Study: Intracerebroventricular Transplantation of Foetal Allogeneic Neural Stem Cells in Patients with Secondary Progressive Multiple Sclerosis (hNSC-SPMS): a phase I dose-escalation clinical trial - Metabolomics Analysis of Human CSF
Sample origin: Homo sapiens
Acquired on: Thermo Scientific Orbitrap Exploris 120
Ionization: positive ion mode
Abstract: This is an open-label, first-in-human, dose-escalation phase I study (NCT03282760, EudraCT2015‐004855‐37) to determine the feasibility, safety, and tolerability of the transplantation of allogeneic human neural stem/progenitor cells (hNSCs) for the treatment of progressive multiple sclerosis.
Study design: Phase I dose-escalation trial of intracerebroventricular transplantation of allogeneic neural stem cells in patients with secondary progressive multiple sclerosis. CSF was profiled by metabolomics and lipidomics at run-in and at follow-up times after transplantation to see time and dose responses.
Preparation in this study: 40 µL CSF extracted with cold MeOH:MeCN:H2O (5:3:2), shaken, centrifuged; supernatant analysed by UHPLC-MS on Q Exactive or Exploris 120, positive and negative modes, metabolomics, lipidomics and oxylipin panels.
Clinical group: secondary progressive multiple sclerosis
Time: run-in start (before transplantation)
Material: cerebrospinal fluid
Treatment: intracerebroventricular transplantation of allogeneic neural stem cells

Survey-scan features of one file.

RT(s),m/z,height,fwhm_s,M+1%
127,249.0585,2.1e5,1,-
127,757.6222,2.1e5,14,-
127,754.5362,2.0e5,1,56
127,788.5576,1.9e5,1,42
127,135.0029,1.8e5,2,-
127,297.0825,1.8e5,1,-
127,874.5545,1.8e5,1,-
127,768.5546,1.8e5,8,-
127,818.6065,1.6e5,11,-
127,139.9634,1.5e5,1,-
127,186.9809,1.5e5,2,-
127,876.5704,1.4e5,1,54
127,833.6522,1.4e5,2,45
127,183.9856,1.4e5,2,-
127,896.5402,1.4e5,2,-
127,858.4951,1.3e5,2,-
127,181.9883,1.3e5,1,-
127,711.5421,1.2e5,2,-
127,250.0382,1.1e5,1,-
127,158.9641,1.1e5,1,-
127,728.5205,9.5e4,1,-
127,787.5418,9.4e4,4,-
127,753.5903,9.3e4,2,-
127,764.5582,9.0e4,3,-
127,835.6665,7.6e4,3,-
127,854.5679,7.1e4,4,-
127,796.5268,7.0e4,3,-
128,207.0320,7.2e5,1,-
128,263.0562,4.3e5,1,-
128,138.9954,2.9e5,1,-
128,792.5905,2.8e5,14,46
128,706.5388,2.5e5,10,-
128,227.0573,2.4e5,1,-
128,746.5715,2.3e5,10,52
128,343.3321,1.4e5,2,-
128,735.5738,1.3e5,14,-
128,778.5366,1.3e5,2,-
128,266.0872,8.8e4,1,-
128,201.9909,7.5e4,1,-
128,750.5440,6.8e4,5,-
128,807.6367,5.9e4,5,-
128,823.0385,5.4e4,2,-
128,815.6920,5.2e4,3,-
128,109.0650,1.6e5,1,-
128,151.1230,1.2e5,1,-
128,286.3104,8.6e4,1,-
128,433.7717,6.9e4,2,-
128,153.1274,5.4e4,3,-
128,279.0934,7.4e5,1,-
128,313.2374,6.0e5,1,-
128,130.5334,3.4e5,8,-
128,151.1118,2.8e5,1,-
128,763.5954,2.2e5,12,-
128,807.0692,2.0e5,4,-
128,131.9743,1.7e5,4,-
128,790.6226,1.1e5,9,-
128,151.0753,5.8e4,2,-
128,813.5564,4.8e4,3,-
129,794.5682,4.3e5,12,-
129,352.2911,3.0e5,4,-
129,90.0085,2.0e5,3,-
129,241.0743,1.9e5,2,-
129,406.3379,1.1e5,4,-
129,821.5895,1.0e5,1,-
129,100.1123,7.9e4,3,-
129,283.1904,7.9e4,6,-
129,122.9697,6.9e4,3,-
129,384.3249,6.9e4,4,-
129,404.3008,6.9e4,2,-
129,113.0711,7.5e5,2,-
129,304.2999,4.1e5,2,28
129,124.0871,3.3e5,1,-
129,299.1040,3.3e5,1,-
129,68.9935,1.1e5,4,-
129,197.1536,9.9e4,1,-
129,215.1642,9.7e4,2,-
129,258.2792,9.0e4,1,-
129,87.0918,8.3e4,2,-
129,742.1969,8.2e4,12,-
129,181.0720,5.5e4,2,-
129,161.9974,5.2e4,1,-
129,131.0350,4.6e4,2,-
129,105.9537,5.7e5,2,-
129,192.1384,1.8e5,1,-
129,805.0545,1.4e5,4,-
129,818.0613,7.6e4,3,-
129,489.0713,3.2e5,2,33
129,431.0681,2.7e5,2,28
129,299.1830,1.5e5,4,-
129,393.3303,1.1e5,3,-
129,365.2989,1.0e5,4,-
129,163.9905,8.2e4,7,-
129,398.3405,7.4e4,3,-
129,243.1956,6.6e4,2,-
129,449.0787,6.6e4,3,-
129,780.2293,6.0e4,8,-
129,560.1320,4.5e4,2,-
130,777.2336,3.2e5,8,-
130,781.0535,1.9e5,4,-
130,783.1869,1.2e5,3,62
130,925.2709,9.7e4,10,-
130,397.8344,5.5e4,2,-
130,225.1485,4.6e5,1,-
130,165.1386,1.4e5,2,-
130,407.3462,5.4e4,5,-
130,277.2010,4.6e4,2,-
130,111.1170,7.3e5,1,-
130,176.1070,5.0e5,1,-
130,329.0053,3.1e5,1,-
130,795.0696,3.1e5,4,113
130,327.0082,3.0e5,1,-
130,781.1883,2.6e5,8,-
130,806.0613,2.2e5,3,-
130,110.5205,2.1e5,6,-
130,793.0536,2.1e5,3,-
130,819.0690,1.2e5,2,96
130,69.0698,1.1e5,1,-
130,816.5521,7.1e4,4,-
130,406.8396,6.5e4,4,-
130,821.0844,6.4e4,3,-
130,795.2046,5.4e4,2,-
130,702.5630,5.3e4,2,-
130,109.0226,4.8e5,8,-
130,793.5594,4.6e5,3,84
130,782.0622,4.1e5,4,76
130,769.5606,3.1e5,9,82
130,99.0139,2.0e5,3,-
130,808.0776,1.5e5,4,-
130,357.3016,1.3e5,5,39
130,111.5221,1.1e5,5,-
130,797.0846,1.1e5,22,56
130,183.9882,8.8e4,2,-
130,704.1933,7.3e4,4,-
130,798.5982,6.9e4,8,-
130,780.1910,6.7e4,2,-
130,822.5360,5.4e4,1,-
130,342.2779,5.4e4,2,-
131,776.2328,5.3e5,8,-
131,209.1536,3.5e5,1,-
131,782.1892,2.2e5,6,-
131,926.2698,8.2e4,7,-
131,428.2691,6.9e4,1,-
131,669.1564,5.7e4,2,-
131,207.0175,5.4e4,4,-
131,294.2276,4.8e4,1,-
131,241.1799,4.7e4,4,-
131,183.9872,5.8e4,2,-
131,613.8504,2.2e5,1,82
131,369.2636,5.2e4,2,-
131,397.2011,7.7e5,1,-
131,488.3009,7.2e5,1,-
131,119.0845,6.9e5,1,-
131,124.0870,6.7e5,1,-
131,373.0806,5.5e5,1,24
131,113.0711,5.4e5,1,-
131,295.1177,5.4e5,1,-
131,276.0955,4.9e5,1,-
131,453.1677,4.7e5,1,-
131,299.1490,4.6e5,1,-
131,119.0859,4.4e5,1,-
131,356.0690,4.1e5,1,11
131,83.0605,3.6e5,1,-
131,357.0669,3.5e5,1,-
131,165.0758,2.4e5,1,-
131,494.2539,2.3e5,1,-
131,505.1813,1.9e5,1,-
131,223.0088,1.7e5,1,-
131,515.1366,1.6e5,1,-
131,741.1957,1.4e5,15,-
131,625.8506,1.3e5,1,62
131,483.2493,8.3e4,1,-
132,295.1905,5.3e5,1,-
132,271.1880,3.2e5,1,-
132,266.1387,2.5e5,1,-
132,391.0914,1.7e5,1,-
132,249.2061,1.4e5,1,-
132,243.5220,1.2e5,2,-
132,299.0619,7.6e4,1,-
132,445.0106,7.4e4,2,-
132,211.1693,5.2e4,4,-
132,778.2308,2.7e5,7,47
132,131.9618,7.1e4,8,-
132,330.3369,6.9e4,1,-
132,522.3561,5.5e4,4,-
133,116.0528,7.3e5,1,-
133,185.1356,6.5e5,1,-
133,298.3468,1.5e5,2,-
133,172.1695,1.1e5,1,-
133,167.1250,3.3e5,1,-
133,817.5586,8.5e4,4,-
133,786.0309,6.9e4,5,-
133,406.2515,5.1e4,1,-
133,413.2878,8.4e4,1,-
133,111.0204,7.1e5,1,-
133,188.0921,7.1e5,1,-
133,167.0554,2.1e5,1,-
133,149.0448,1.7e5,2,-
133,190.0714,9.5e4,3,-
133,189.0917,5.7e4,2,-
134,818.0614,7.8e4,3,-
